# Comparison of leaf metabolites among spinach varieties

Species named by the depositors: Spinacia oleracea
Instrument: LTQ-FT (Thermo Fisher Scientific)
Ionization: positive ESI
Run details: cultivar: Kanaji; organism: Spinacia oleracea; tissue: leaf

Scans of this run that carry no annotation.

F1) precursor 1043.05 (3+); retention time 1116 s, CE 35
Product m/z;RelativeIntensity
983.01;220
988.95;347
1000.45;224
1003.18;217
1008.96;436
1012.34;924
1018.10;999
1022.28;321
1028.04;883
1370.53;177
1428.08;267
1445.56;240
1451.68;194
1479.76;256

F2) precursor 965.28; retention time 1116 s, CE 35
Product m/z;RelativeIntensity
445.11;439
660.32;516
732.19;456
825.22;580
896.25;298
935.95;999

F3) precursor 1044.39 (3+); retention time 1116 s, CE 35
Product m/z;RelativeIntensity
983.81;267
989.60;585
1003.84;418
1007.21;314
1009.14;275
1009.88;273
1012.76;364
1013.47;288
1019.01;824
1026.24;287
1028.86;999
1428.90;396
1480.98;264
1484.16;412

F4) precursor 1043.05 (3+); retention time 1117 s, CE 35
Product m/z;RelativeIntensity
964.01;323
968.85;270
983.62;321
987.41;394
989.46;555
1003.57;297
1009.60;266
1013.03;338
1016.67;270
1017.87;262
1018.65;999
1024.79;296
1028.28;805
1483.77;511

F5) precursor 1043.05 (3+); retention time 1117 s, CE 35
Product m/z;RelativeIntensity
979.61;310
982.88;235
986.91;250
988.83;532
1006.54;215
1008.98;616
1012.34;403
1018.19;999
1022.15;431
1028.39;313
1370.04;251
1427.74;362
1452.03;255
1482.90;281

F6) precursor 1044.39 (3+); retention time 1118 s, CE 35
Product m/z;RelativeIntensity
983.54;199
987.34;324
989.76;441
1003.89;235
1007.10;213
1009.56;323
1012.98;363
1018.91;999
1023.00;478
1023.84;241
1025.22;201
1028.89;270
1428.67;242
1483.69;308

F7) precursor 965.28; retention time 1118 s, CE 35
Product m/z;RelativeIntensity
294.24;123
316.93;215
333.11;229
389.15;284
604.14;205
737.44;105
761.12;245
799.86;999
803.29;251
921.42;122
923.10;695
933.30;364
939.68;971
943.60;457

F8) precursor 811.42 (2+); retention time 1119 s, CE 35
Product m/z;RelativeIntensity
666.47;218
680.19;608
680.92;218
722.98;198
728.51;82
736.73;999
737.39;395
788.31;200
789.02;105
793.58;108
1066.42;102
1164.40;103
1165.47;200
1222.51;110

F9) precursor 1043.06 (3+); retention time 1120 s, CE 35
Product m/z;RelativeIntensity
954.71;293
964.18;390
980.14;487
986.74;405
989.35;738
996.21;309
1009.12;749
1012.81;550
1014.30;843
1018.29;999
1028.29;820
1444.88;370
1482.93;322
1507.53;300

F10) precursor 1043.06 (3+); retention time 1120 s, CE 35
Product m/z;RelativeIntensity
969.79;366
983.14;409
988.72;436
1002.99;338
1006.77;294
1008.96;702
1012.47;703
1018.16;835
1022.37;323
1025.33;372
1028.03;999
1370.12;488
1427.94;322
1482.88;334

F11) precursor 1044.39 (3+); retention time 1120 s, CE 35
Product m/z;RelativeIntensity
965.13;289
978.51;227
983.84;432
989.78;662
1007.20;281
1009.69;469
1012.79;486
1018.90;999
1023.34;468
1028.82;906
1029.49;281
1371.49;294
1429.07;286
1484.09;360

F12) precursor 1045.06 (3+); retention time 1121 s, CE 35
Product m/z;RelativeIntensity
984.33;342
990.10;439
1004.50;448
1009.81;544
1010.51;346
1013.52;841
1019.40;999
1020.48;413
1029.19;949
1029.84;437
1372.00;377
1429.33;338
1482.24;359
1484.58;598

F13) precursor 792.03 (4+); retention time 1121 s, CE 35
Product m/z;RelativeIntensity
751.73;190
769.06;207
773.67;222
781.29;171
965.07;569
965.73;400
995.73;193
1000.03;415
1001.67;992
1002.72;423
1008.04;999
1008.71;278
1027.14;770
1027.94;358

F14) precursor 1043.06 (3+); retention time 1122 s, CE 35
Product m/z;RelativeIntensity
983.29;271
988.84;533
989.51;279
995.37;290
1003.47;450
1006.57;242
1012.56;942
1017.79;409
1018.51;999
1022.49;362
1028.19;889
1370.53;289
1428.20;307
1483.32;258

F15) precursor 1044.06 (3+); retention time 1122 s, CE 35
Product m/z;RelativeIntensity
983.58;210
986.61;224
989.14;547
989.87;380
997.12;246
1009.49;674
1012.85;625
1018.85;999
1026.03;228
1028.88;659
1371.35;209
1452.54;203
1474.28;195
1481.22;262

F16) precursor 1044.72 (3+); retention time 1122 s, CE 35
Product m/z;RelativeIntensity
987.60;218
989.51;296
990.14;429
995.80;231
1009.80;370
1013.39;672
1019.33;999
1026.32;211
1028.60;213
1029.30;805
1371.48;308
1429.05;434
1483.93;269
1484.58;259

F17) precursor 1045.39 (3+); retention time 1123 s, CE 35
Product m/z;RelativeIntensity
975.51;251
981.29;298
990.37;558
1010.76;480
1013.84;532
1014.47;243
1019.95;999
1020.91;287
1023.89;276
1029.86;903
1373.07;337
1430.55;301
1485.47;308
1486.19;222

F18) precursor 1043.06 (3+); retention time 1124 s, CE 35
Product m/z;RelativeIntensity
981.61;240
986.69;265
988.88;297
989.74;262
1009.27;325
1012.51;480
1013.29;236
1018.40;999
1019.09;193
1022.48;276
1028.37;786
1428.46;246
1480.52;207
1483.35;654

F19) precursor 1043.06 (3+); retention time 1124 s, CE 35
Product m/z;RelativeIntensity
986.03;170
986.63;177
989.01;374
999.33;260
1005.43;220
1009.08;216
1012.23;220
1018.12;999
1022.16;364
1024.30;209
1028.02;718
1370.16;368
1427.65;265
1482.84;352

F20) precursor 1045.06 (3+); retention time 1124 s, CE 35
Product m/z;RelativeIntensity
981.37;228
984.39;284
990.09;632
996.55;230
1010.08;615
1013.54;670
1019.14;791
1019.85;613
1023.54;341
1026.43;234
1029.54;999
1429.42;408
1484.43;335
1485.07;240

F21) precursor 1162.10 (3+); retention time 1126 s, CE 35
Product m/z;RelativeIntensity
776.45;251
941.99;704
1076.85;999
1112.64;623

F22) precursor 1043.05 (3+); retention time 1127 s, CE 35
Product m/z;RelativeIntensity
987.18;208
989.26;392
995.50;187
1003.46;177
1005.92;211
1009.08;176
1009.87;176
1012.45;325
1018.31;999
1022.79;167
1028.47;485
1370.29;187
1371.12;279
1483.32;215

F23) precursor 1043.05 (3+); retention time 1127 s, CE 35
Product m/z;RelativeIntensity
977.14;360
983.22;542
986.36;397
988.73;498
994.86;380
1008.66;631
1018.11;999
1027.46;388
1028.26;810
1373.06;361
1423.14;371
1427.18;434
1480.05;693
1482.76;496

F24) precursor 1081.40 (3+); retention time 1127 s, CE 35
Product m/z;RelativeIntensity
1006.56;458
1008.63;328
1018.55;731
1022.19;409
1025.28;334
1027.65;999
1031.58;619
1037.65;505
1043.38;470
1050.98;344
1056.49;364
1060.52;373
1066.77;807
1541.27;321

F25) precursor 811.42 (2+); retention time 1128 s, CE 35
Product m/z;RelativeIntensity
666.45;126
680.22;560
680.95;161
723.04;155
728.01;62
736.75;999
737.55;318
788.35;185
793.63;114
1066.52;99
1164.43;85
1165.54;175
1166.56;63
1222.51;70

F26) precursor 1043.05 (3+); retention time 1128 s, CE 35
Product m/z;RelativeIntensity
958.31;266
963.93;255
989.33;524
995.60;275
1009.43;318
1012.59;440
1018.34;999
1023.07;255
1026.10;257
1028.45;539
1370.37;258
1427.64;283
1428.43;250
1483.03;241

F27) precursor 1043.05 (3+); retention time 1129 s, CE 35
Product m/z;RelativeIntensity
934.32;231
963.87;358
986.47;327
988.75;886
1003.17;316
1012.24;642
1018.16;999
1019.68;215
1022.16;306
1025.32;296
1028.13;641
1427.68;301
1451.76;334
1480.06;279

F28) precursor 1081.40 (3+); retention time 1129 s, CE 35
Product m/z;RelativeIntensity
1012.52;807
1018.18;731
1021.38;568
1025.26;562
1027.27;999
1027.90;515
1031.46;576
1033.64;684
1050.53;779
1052.68;618
1056.39;534
1060.61;640
1063.54;569
1485.45;542

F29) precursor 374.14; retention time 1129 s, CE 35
Product m/z;RelativeIntensity
145.28;51
177.20;612
195.09;999
211.52;55
212.17;44
338.21;89
355.58;41
359.70;66

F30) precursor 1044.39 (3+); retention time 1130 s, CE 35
Product m/z;RelativeIntensity
989.42;299
995.35;283
1003.84;362
1009.58;480
1012.65;376
1013.46;351
1017.17;267
1018.73;999
1019.53;617
1022.95;277
1028.81;652
1029.54;424
1428.72;265
1483.86;564
